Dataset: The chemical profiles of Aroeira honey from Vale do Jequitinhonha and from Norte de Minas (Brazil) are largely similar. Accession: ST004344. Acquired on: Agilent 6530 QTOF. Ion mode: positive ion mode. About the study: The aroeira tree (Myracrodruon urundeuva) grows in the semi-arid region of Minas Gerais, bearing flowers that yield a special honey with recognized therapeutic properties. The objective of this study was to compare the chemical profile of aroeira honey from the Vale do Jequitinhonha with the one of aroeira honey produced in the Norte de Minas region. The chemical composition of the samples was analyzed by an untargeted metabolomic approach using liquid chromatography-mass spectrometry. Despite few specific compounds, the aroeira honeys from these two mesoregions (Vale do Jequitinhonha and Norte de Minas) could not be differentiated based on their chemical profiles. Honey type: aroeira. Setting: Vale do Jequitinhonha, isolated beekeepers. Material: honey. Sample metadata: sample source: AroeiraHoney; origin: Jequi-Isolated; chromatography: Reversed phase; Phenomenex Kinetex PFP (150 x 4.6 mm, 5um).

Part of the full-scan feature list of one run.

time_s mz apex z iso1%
703 122.125 1.2e3 - -
703 263.118 1.3e3 - -
703 241.143 1.1e3 - -
704 118.917 2.2e3 - -
704 245.079 1.4e3 - -
704 307.113 1.2e3 - -
704 299.156 1.0e3 - -
705 130.065 1.9e3 - -
705 243.157 1.6e3 - -
705 307.108 1.6e3 - -
705 161.058 1.4e3 - -
705 305.155 1.0e3 - -
705 158.059 2.2e3 - -
705 313.166 9.7e2 - -
706 292.199 1.0e3 - -
706 132.045 9.8e2 - -
706 328.146 9.7e2 - -
706 381.144 2.9e3 - -
706 142.122 1.8e3 - -
706 344.145 1.5e3 - -
706 255.121 1.3e3 - -
706 239.124 1.1e3 - -
706 386.107 1.1e3 - -
706 133.050 1.1e3 - -
706 277.138 1.1e3 - -
706 221.117 1.1e3 - -
706 194.119 1.0e3 - -
706 285.133 9.6e2 - -
707 363.119 3.5e3 - -
707 249.042 3.5e3 - -
707 379.107 3.5e3 1 36
707 217.051 2.7e3 - -
707 123.081 1.3e3 - -
707 123.043 1.3e3 - -
707 354.171 1.2e3 - -
707 261.044 1.1e3 - -
707 207.100 9.8e2 - -
707 368.096 3.8e3 - -
707 175.023 3.7e3 - -
707 469.154 3.6e3 1 44
